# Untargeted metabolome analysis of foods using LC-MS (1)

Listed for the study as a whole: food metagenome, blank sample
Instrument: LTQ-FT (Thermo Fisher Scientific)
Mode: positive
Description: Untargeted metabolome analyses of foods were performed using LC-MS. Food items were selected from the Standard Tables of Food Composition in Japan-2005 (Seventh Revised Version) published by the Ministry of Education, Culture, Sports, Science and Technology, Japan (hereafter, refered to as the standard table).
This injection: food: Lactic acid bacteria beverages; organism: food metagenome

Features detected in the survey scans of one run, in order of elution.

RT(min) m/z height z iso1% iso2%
45.49 502.193 1.5e4 - - -
45.49 750.983 1.5e4 - - -
45.52 921.534 3.6e4 1 70 -
45.52 603.311 3.3e4 2 50 -
45.52 846.066 2.9e4 - - -
45.52 552.391 2.2e4 - - -
45.52 587.343 1.9e4 - - -
45.52 460.338 1.8e4 - - -
45.52 518.088 1.8e4 2 65 -
45.52 518.960 1.8e4 - - -
45.52 562.510 1.7e4 - - -
45.52 565.603 1.6e4 - - -
45.52 840.140 1.6e4 - - -
45.52 576.303 1.6e4 - - -
45.52 963.528 1.5e4 - - -
45.52 559.884 1.5e4 - - -
45.52 520.963 1.5e4 2 101 -
45.55 901.970 6.8e4 1 31 -
45.55 1391.152 6.3e4 2 125 -
45.55 901.718 4.5e4 2 171 -
45.55 809.470 3.9e4 - - -
45.55 675.747 3.6e4 - - -
45.55 526.781 3.0e4 - - -
45.55 517.812 2.8e4 2 53 -
45.55 560.756 2.8e4 - - -
45.55 747.411 2.5e4 2 59 -
45.55 671.961 2.5e4 - - -
45.55 595.325 2.3e4 - - -
45.55 518.711 1.8e4 - - -
45.55 539.594 1.7e4 - - -
45.55 1129.398 1.5e4 - - -
45.55 611.603 1.4e4 - - -
45.58 653.868 6.4e4 2 45 -
45.58 405.739 3.9e4 - - -
45.58 1380.947 3.1e4 - - -
45.58 670.360 2.7e4 2 73 -
45.58 424.919 1.7e4 - - -
45.58 460.332 1.7e4 - - -
45.58 502.180 1.5e4 - - -
45.62 637.343 3.9e4 - - -
45.62 804.967 1.8e4 - - -
45.65 902.470 5.3e4 - - -
45.65 692.863 2.1e4 - - -
45.65 527.283 1.5e4 - - -
45.68 691.862 6.4e4 2 73 -
45.68 690.504 3.8e4 - - -
45.72 613.781 3.7e4 - - -
45.72 867.747 2.3e4 3 120 -
45.75 1301.619 2.2e4 2 115 -
45.75 788.708 2.0e4 3 111 -
45.75 1182.561 1.8e4 2 167 -
45.75 563.270 1.8e4 - - -
45.75 822.445 1.7e4 - - -
45.75 960.956 1.5e4 - - -
45.78 639.368 7.2e4 2 68 -
45.78 635.313 4.8e4 2 72 -
45.78 547.841 3.8e4 2 66 -
45.78 850.705 2.3e4 - - -
45.78 657.153 2.0e4 - - -
45.78 1095.588 1.6e4 - - -
45.81 862.206 6.7e4 - - -
45.81 1094.923 5.6e4 - - -
45.81 987.257 5.2e4 - - -
45.81 1095.258 2.9e4 - - -
45.81 1093.921 2.6e4 - - -
45.81 636.318 2.1e4 - - -
45.81 391.285 1.5e4 - - -
45.83 861.204 7.1e4 - - -
45.83 1226.081 3.5e4 2 106 -
45.83 974.509 3.1e4 1 58 -
45.83 817.720 3.1e4 3 137 -
45.83 1132.603 3.0e4 - - -
45.83 1132.937 2.1e4 - - -
45.83 656.953 2.0e4 - - -
45.83 935.744 1.7e4 - - -
45.83 974.463 1.5e4 - - -
45.86 1094.589 6.5e4 - - -
45.89 1094.254 7.3e4 - - -
45.89 935.492 2.3e4 2 94 -
45.92 802.521 3.6e4 - - -
45.92 820.657 1.9e4 - - -
45.92 1148.607 1.9e4 3 118 -
45.95 725.383 3.4e4 - - -
45.95 1205.710 2.6e4 1 72 -
45.95 1078.454 2.5e4 - - -
45.95 939.737 2.4e4 - - -
45.95 1132.269 2.2e4 - - -
45.95 1001.427 2.0e4 - - -
45.95 543.305 1.7e4 - - -
45.99 542.806 5.9e4 2 56 -
45.99 458.785 4.1e4 2 55 -
45.99 874.045 2.8e4 3 97 -
45.99 460.345 2.0e4 - - -
45.99 906.186 1.7e4 2 175 -
45.99 892.059 1.6e4 - - -
46.02 1084.607 5.2e4 1 54 -
46.02 725.786 3.5e4 - - -
46.02 725.584 3.1e4 - - -
46.02 1380.932 3.0e4 - - -
46.02 1072.049 2.7e4 2 73 -
